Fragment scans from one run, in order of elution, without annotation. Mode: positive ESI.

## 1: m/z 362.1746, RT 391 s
{"mz_values": [250.1767,263.1086,300.9182,301.0345,303.1496,313.2045,315.2697,320.2258,343.1891,344.9514,347.1913,360.3175],
 "intensity_values": [64,68,42,50,50,100,36,44,46,40,62,46]}

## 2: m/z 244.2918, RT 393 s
{"mz_values": [85.1012,99.1187,113.1288,141.0703,181.0748,213.0354,230.1206,242.2862,244.2903],
 "intensity_values": [63,32,61,45,40,32,40,100,40]}

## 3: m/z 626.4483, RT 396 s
{"mz_values": [168.9698,212.9162,225.9365,227.9279,243.9403,246.9273,289.9380,292.9261,394.9761,476.0067,541.0079,542.0178,622.0389,622.9606,623.0317,624.0352],
 "intensity_values": [3,3,3,4,7,5,3,4,5,3,10,4,5,4,100,37]}

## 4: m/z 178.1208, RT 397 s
{"mz_values": [119.0494,121.0628,146.0694,178.1243],
 "intensity_values": [24,7,5,100]}

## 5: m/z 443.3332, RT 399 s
{"mz_values": [80.9500,82.9435,140.0692,164.9177,180.1075,207.0103,221.0686,240.1618,281.0934,305.2117,321.1452,344.2129,371.2405,385.2575,400.9257,405.0374,406.7728,407.9415,408.0928,437.7970,441.2002,443.3370],
 "intensity_values": [5,13,6,10,8,9,8,13,8,9,6,6,8,8,6,6,9,13,8,7,10,100]}

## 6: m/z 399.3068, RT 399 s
{"mz_values": [115.9535,128.9520,129.1019,132.9884,133.9728,155.0180,161.1368,170.9555,198.1396,199.0696,200.0826,201.1662,206.9738,240.9943,251.0805,283.2661,332.9491,357.1967,357.2206,363.2005,379.3089,399.3070],
 "intensity_values": [10,6,7,8,7,7,5,7,13,14,7,6,8,7,8,8,8,7,8,10,5,100]}

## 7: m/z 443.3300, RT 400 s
{"mz_values": [80.9465,85.1039,114.9556,145.1030,233.9771,255.1581,310.9816,317.0656,355.0545,377.8730,377.9028,412.8881,415.2098,418.6529,428.7498,431.1887,443.3318],
 "intensity_values": [9,11,9,7,5,10,9,10,5,8,6,8,8,8,11,10,100]}

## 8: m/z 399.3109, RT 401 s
{"mz_values": [80.9473,120.0817,187.0648,190.8445,199.0740,290.9934,293.9358,296.9351,321.3155,330.6804,337.8703,338.2051,341.1116,375.1926,377.2084,378.8121,379.3232,399.3073],
 "intensity_values": [6,7,11,7,7,8,7,8,6,11,7,5,8,6,7,13,8,100]}

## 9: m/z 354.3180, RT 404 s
{"mz_values": [78.0080,93.0388,117.0745,133.0801,133.1016,141.0869,147.0837,164.1125,172.1186,287.2356,288.9212,313.2931,314.2715,331.2615,331.3041,332.2975,333.3041,354.3232],
 "intensity_values": [17,17,20,19,13,18,23,18,13,18,17,27,15,15,14,20,13,100]}

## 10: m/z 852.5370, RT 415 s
{"mz_values": [189.0145,192.8474,241.1108,255.0630,273.9361,287.2783,305.6751,324.2108,373.1746,441.2420,522.7823,527.7254,580.5924,599.8951,691.4611,722.9212,759.5441,772.4351,805.5302,817.3547,832.8812,852.5330],
 "intensity_values": [19,26,24,28,32,19,22,21,20,20,27,17,22,19,21,21,29,29,20,26,23,100]}

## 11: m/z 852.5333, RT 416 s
{"mz_values": [80.9472,147.0418,227.1740,294.2319,309.9419,320.8080,346.8939,365.0907,385.2572,389.0075,430.2556,473.1757,479.3348,495.2526,556.4387,610.7257,805.4900,805.5225,806.5576,807.9897,847.9929,852.5405],
 "intensity_values": [52,34,49,54,44,59,36,54,34,54,46,39,36,36,36,34,43,48,100,75,51,87]}

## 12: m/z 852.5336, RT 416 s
{"mz_values": [131.0717,146.0710,184.0727,197.0817,270.9065,285.1544,299.2650,300.8017,316.1693,342.1962,403.2851,564.9612,582.8148,592.1821,597.0569,747.4809,779.4289,793.4973,805.5339,806.5328,849.5209,852.5372],
 "intensity_values": [17,15,18,24,18,20,21,15,23,17,22,22,15,20,15,22,18,16,32,49,18,100]}

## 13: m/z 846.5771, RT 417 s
{"mz_values": [87.0340,87.0464,267.1511,287.1985,299.2595,316.8028,332.9391,349.7405,387.2143,411.9437,418.3162,449.2285,493.3081,526.9890,531.7389,646.9198,713.3113,774.5653,805.5231,807.9960,809.1154,846.5750],
 "intensity_values": [10,18,15,21,15,10,10,13,11,9,10,10,9,10,10,9,13,10,13,11,14,100]}

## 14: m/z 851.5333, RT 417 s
{"mz_values": [87.0460,168.0600,185.0886,187.0983,256.9865,285.8830,299.2600,300.1658,316.9632,317.9293,377.3361,478.7544,528.1922,531.1592,565.2078,580.2938,745.2627,805.5128,808.0153,831.5975,837.4599,851.5327],
 "intensity_values": [8,8,10,8,6,6,7,6,7,8,10,6,6,6,8,6,6,13,10,6,6,100]}

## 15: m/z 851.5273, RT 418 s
{"mz_values": [80.9466,117.0906,119.0878,123.1162,156.0684,220.8874,248.8803,299.2693,306.2773,306.8292,448.7884,464.2736,652.2576,718.0935,719.9316,792.9691,805.5171,806.5203,807.9655,826.8368,847.5787,848.5791],
 "intensity_values": [52,63,48,64,63,59,50,87,46,46,54,50,48,59,79,52,91,48,61,46,100,57]}

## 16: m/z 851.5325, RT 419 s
{"mz_values": [88.0479,133.0865,139.0678,169.1819,226.9975,255.1316,314.0416,341.1421,341.2265,343.2164,351.2088,417.9681,472.2101,582.9473,590.6092,690.9836,806.5455,807.9996,818.9774,847.5986,848.5904,851.5374],
 "intensity_values": [5,5,7,7,6,5,8,5,8,7,5,6,5,8,5,6,5,11,6,8,11,100]}

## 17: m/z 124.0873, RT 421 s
{"mz_values": [123.0548,124.0397,124.0864],
 "intensity_values": [15,13,100]}

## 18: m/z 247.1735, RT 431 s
{"mz_values": [97.1009,112.9784,114.1374,116.9628,124.0870,125.0901,131.0051,148.0838,194.1341,203.1267,204.1860,206.1448,221.1511,247.1708],
 "intensity_values": [6,5,9,4,100,3,7,10,8,7,7,9,7,24]}

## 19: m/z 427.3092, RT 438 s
{"mz_values": [91.0521,133.0426,190.0010,203.1219,300.8229,303.1780,309.8266,336.3255,355.1333,367.2007,371.7955,380.4157,385.2374,425.2443,425.2908],
 "intensity_values": [94,63,57,83,54,100,46,100,51,69,51,57,49,51,66]}

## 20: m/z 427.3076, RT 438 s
{"mz_values": [79.0564,86.0979,189.0230,219.8027,324.9577,367.2623,398.0814,398.8064,408.2736,419.9416,424.8568,425.1628,425.3361,427.3051],
 "intensity_values": [9,8,13,7,6,5,8,6,8,8,9,6,5,100]}

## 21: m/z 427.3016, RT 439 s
{"mz_values": [185.9842,190.0163,198.8675,200.1060,301.1816,312.0520,319.1911,337.7710,348.1584,353.0202,383.1457,397.8123,425.2887,427.3046],
 "intensity_values": [6,5,6,4,8,6,5,5,4,6,4,5,3,100]}

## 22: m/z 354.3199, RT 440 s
{"mz_values": [77.0089,83.0876,95.0842,99.0675,117.0792,121.0647,127.0912,131.0903,142.1114,175.1234,250.8817,263.2064,266.8528,289.9870,313.2913,331.3022,331.3942,332.3027,333.3072,337.8042,347.8658,354.3193],
 "intensity_values": [6,10,9,7,8,8,11,7,7,8,7,8,7,8,44,100,8,27,7,8,7,47]}

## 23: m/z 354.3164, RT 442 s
{"mz_values": [85.0452,93.0349,95.0141,99.0622,117.0714,121.0661,132.0870,147.0840,198.1622,203.1453,222.1622,234.0011,277.0890,280.9662,294.2425,295.2758,313.2912,326.8222,331.3038,332.3004,351.3147,354.3211],
 "intensity_values": [13,12,20,10,23,9,10,35,8,10,16,11,9,10,8,11,28,11,100,21,9,51]}

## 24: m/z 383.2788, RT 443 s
{"mz_values": [115.0794,133.0886,149.0954,160.1123,205.0644,264.0656,269.1859,296.8340,307.9420,309.9551,339.3382,341.2013,357.8276,381.1949,381.2561,381.3340,383.2751],
 "intensity_values": [8,9,12,6,8,9,12,6,9,8,7,11,8,8,5,6,100]}

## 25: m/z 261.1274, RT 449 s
{"mz_values": [141.1271,179.1080,195.0041,217.1069,220.0964,241.8841],
 "intensity_values": [85,44,100,62,42,42]}

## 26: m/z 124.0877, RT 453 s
{"mz_values": [99.9499,124.0871],
 "intensity_values": [5,100]}

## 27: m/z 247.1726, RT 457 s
{"mz_values": [93.0719,107.9690,116.9672,124.0571,124.0866,125.0928,165.1165,173.0504,206.1413,208.0810,221.1460,239.1091],
 "intensity_values": [5,5,4,3,100,5,5,4,12,3,9,5]}

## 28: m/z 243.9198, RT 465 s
{"mz_values": [84.9517,85.1001,99.1155,124.0921,152.9218,219.9560,227.1803,242.2004,242.2859],
 "intensity_values": [6,5,6,6,7,6,6,4,100]}

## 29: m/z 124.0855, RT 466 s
{"mz_values": [124.0407,124.0879,124.2133],
 "intensity_values": [17,100,3]}

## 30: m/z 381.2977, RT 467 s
{"mz_values": [84.0796,85.1023,114.0937,114.9869,140.1131,186.2251,230.0941,237.0518,262.8444,278.0829,295.9120,321.1920,325.1024,338.3396,338.3650,350.2606,356.7261,360.3009,361.1528,364.3210,379.2942,381.2969],
 "intensity_values": [10,11,6,7,8,11,7,7,7,8,8,7,11,17,10,11,12,11,11,7,9,100]}

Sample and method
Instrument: maXis
Study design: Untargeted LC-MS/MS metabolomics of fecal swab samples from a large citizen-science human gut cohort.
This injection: run type: blank
Title: AmericanGut3K dataset
Keywords: Fecal
